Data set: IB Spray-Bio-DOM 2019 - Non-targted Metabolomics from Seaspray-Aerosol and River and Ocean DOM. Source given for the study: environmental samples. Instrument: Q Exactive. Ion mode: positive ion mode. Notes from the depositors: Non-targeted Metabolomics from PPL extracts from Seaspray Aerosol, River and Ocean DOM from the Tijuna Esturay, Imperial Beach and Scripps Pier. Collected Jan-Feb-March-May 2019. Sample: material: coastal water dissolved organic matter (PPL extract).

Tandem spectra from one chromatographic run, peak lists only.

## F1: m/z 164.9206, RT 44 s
164.921=89 147.080=4 142.052=4 142.035=12 137.096=4 124.041=8 123.081=4 119.086=5 119.036=44 119.019=7 118.035=16 101.025=100 100.024=42 83.015=12 82.014=5

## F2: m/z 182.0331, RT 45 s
159.017=13 141.006=12 136.001=100 117.990=93 99.980=8

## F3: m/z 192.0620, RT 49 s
151.035=5 146.030=23 128.019=100 118.035=5 110.009=7 105.003=6 100.024=12

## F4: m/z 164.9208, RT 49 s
164.921=47 147.081=3 142.052=4 142.035=7 137.096=3 124.042=7 119.086=5 119.036=45 118.035=17 101.025=100 100.024=40 83.015=12 82.014=5

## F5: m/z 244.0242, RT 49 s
221.008=9 202.997=14 197.992=100 179.981=89 118.035=10 100.024=33 82.014=7

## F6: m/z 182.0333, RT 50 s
159.017=12 141.006=11 136.001=100 117.990=88 99.980=7

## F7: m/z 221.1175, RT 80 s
221.114=79 203.106=26 197.991=13 193.122=12 179.981=8 179.107=56 175.112=34 165.055=67 161.132=7 161.096=100 161.060=6 157.101=5 147.117=5 147.081=6 137.096=5 137.060=21 133.101=13 121.065=5 119.086=7 105.070=8 100.025=5 90.977=5

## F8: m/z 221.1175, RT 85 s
221.115=92 203.106=25 197.992=15 193.122=12 179.981=10 179.107=54 175.112=29 175.076=5 165.055=75 161.096=100 161.060=5 147.117=8 147.081=7 137.060=26 133.101=15 133.065=6 119.086=8 107.086=5 105.070=9 100.025=6 91.054=5 90.977=10

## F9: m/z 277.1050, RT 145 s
277.103=100 259.114=16 251.079=4 235.170=82 233.071=4 231.138=4 230.958=3 221.118=23 219.139=4 215.119=4 203.107=19 179.107=16 175.112=9 171.117=3 165.055=7 163.027=3 161.096=27 159.116=3 137.060=3 135.081=3 105.070=4 85.028=5

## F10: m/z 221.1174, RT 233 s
221.115=96 204.103=7 203.106=30 193.123=10 179.107=60 176.107=9 175.112=40 175.076=11 165.055=59 161.096=100 161.059=8 157.102=11 147.117=12 147.081=11 137.060=20 133.101=15 133.065=8 131.086=7 123.080=6 121.102=6 119.086=9 105.070=16

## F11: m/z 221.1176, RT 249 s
221.115=95 203.107=32 193.121=11 179.107=51 176.108=15 175.112=43 175.076=12 165.055=67 161.096=100 161.060=9 157.101=8 147.117=13 147.081=13 137.060=20 133.101=20 133.065=7 131.086=7 123.080=7 119.086=14 107.086=8 105.070=17 93.070=7

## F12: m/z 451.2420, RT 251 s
451.248=100 433.159=11 416.140=5 415.142=5 407.290=5 405.159=8 387.146=7 369.133=5 331.117=4 327.160=5 323.126=6 297.147=4 295.133=9 281.117=5 255.136=4 229.125=5 213.091=5 211.114=6 189.092=6 159.081=9 121.065=7 109.065=4

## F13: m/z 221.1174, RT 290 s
221.116=94 204.101=7 203.142=6 203.105=29 193.121=9 179.107=49 175.112=42 165.055=56 161.096=100 157.101=12 147.117=13 147.081=12 137.060=25 133.101=17 133.064=10 131.085=6 121.101=7 119.086=15 105.070=12 93.069=8 91.054=7 90.976=10

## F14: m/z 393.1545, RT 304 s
393.152=54 375.183=9 375.144=21 357.171=6 357.134=14 347.149=12 329.139=14 315.123=6 311.128=8 301.143=10 287.128=9 283.134=11 255.139=7 237.128=7 177.112=11 133.086=46 124.081=6 107.086=7 102.068=9 89.060=100 87.044=14 80.055=10

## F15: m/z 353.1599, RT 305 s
353.158=100 335.150=36 335.111=13 317.139=30 307.155=18 307.118=11 299.128=12 289.144=34 289.107=12 275.129=12 271.133=21 261.148=11 247.133=16 243.138=19 233.116=14 229.123=16 201.128=11 173.096=13 161.096=14 159.117=13 123.080=13 109.065=11

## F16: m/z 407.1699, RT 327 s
407.167=100 389.202=14 389.159=50 371.189=17 371.149=23 361.166=23 343.154=31 325.144=42 297.149=26 269.153=16 255.137=18 209.133=15 197.132=15 189.090=14 145.050=17 133.086=18 99.044=15 95.086=15 95.049=16 93.070=21 89.060=27 86.037=18

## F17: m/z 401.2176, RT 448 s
401.222=66 383.207=14 227.128=53 213.112=40 189.112=64 175.097=63 171.102=9 157.086=21 153.091=6 139.075=8 135.081=11 129.091=15 125.096=82 111.081=50 107.086=20 97.101=61 95.086=8 93.070=9 91.055=7 83.086=100 81.070=8 79.055=10

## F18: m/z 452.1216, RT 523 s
452.122=93 416.144=4 324.211=5 290.248=26 288.233=6 138.128=100

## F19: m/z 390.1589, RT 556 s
390.157=10 385.154=27 367.143=100 349.132=20 323.153=11 311.081=19 305.144=6 293.071=11 285.065=4 267.091=8

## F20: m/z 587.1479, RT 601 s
587.148=46 459.235=100 441.225=10 415.245=4 389.194=15 200.173=8 199.170=7

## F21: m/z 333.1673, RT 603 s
333.167=60 289.178=4 241.272=56 240.269=25 104.968=3 92.058=39 91.054=100

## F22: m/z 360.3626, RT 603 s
324.363=33 268.300=65 184.206=4 91.054=100 83.086=3

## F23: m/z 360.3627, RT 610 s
360.367=100 324.364=6 268.300=28 91.054=43

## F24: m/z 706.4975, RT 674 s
706.496=25 663.454=36 607.392=54 580.363=14 551.328=52 495.266=100 454.223=8 453.219=6 439.204=52 383.141=29 328.082=10 327.078=29 85.101=4

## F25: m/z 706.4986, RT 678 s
706.496=55 663.454=35 607.391=58 580.364=26 579.361=6 551.328=54 495.266=100 454.223=18 453.220=11 439.203=50 383.141=25 328.082=20 327.078=42 85.101=8

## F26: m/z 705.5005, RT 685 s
705.497=100 579.360=59 453.219=48 327.078=95 85.101=23

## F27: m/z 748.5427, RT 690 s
705.501=100 579.360=35 453.219=29 327.078=51 85.101=11

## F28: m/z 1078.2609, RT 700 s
1078.267=28 363.027=16 362.027=13 361.026=39 360.030=21 359.067=15 359.028=18 358.068=30 357.069=51 356.072=29 355.070=22 302.060=18 301.061=35 300.063=19 299.061=29 287.005=30 286.012=21 285.010=27 225.043=11 167.055=21 93.054=17 91.057=100

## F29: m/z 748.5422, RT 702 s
705.501=100 579.360=32 453.220=29 327.078=50 85.101=11

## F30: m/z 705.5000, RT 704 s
705.496=90 579.361=57 453.219=47 327.078=100 85.101=25
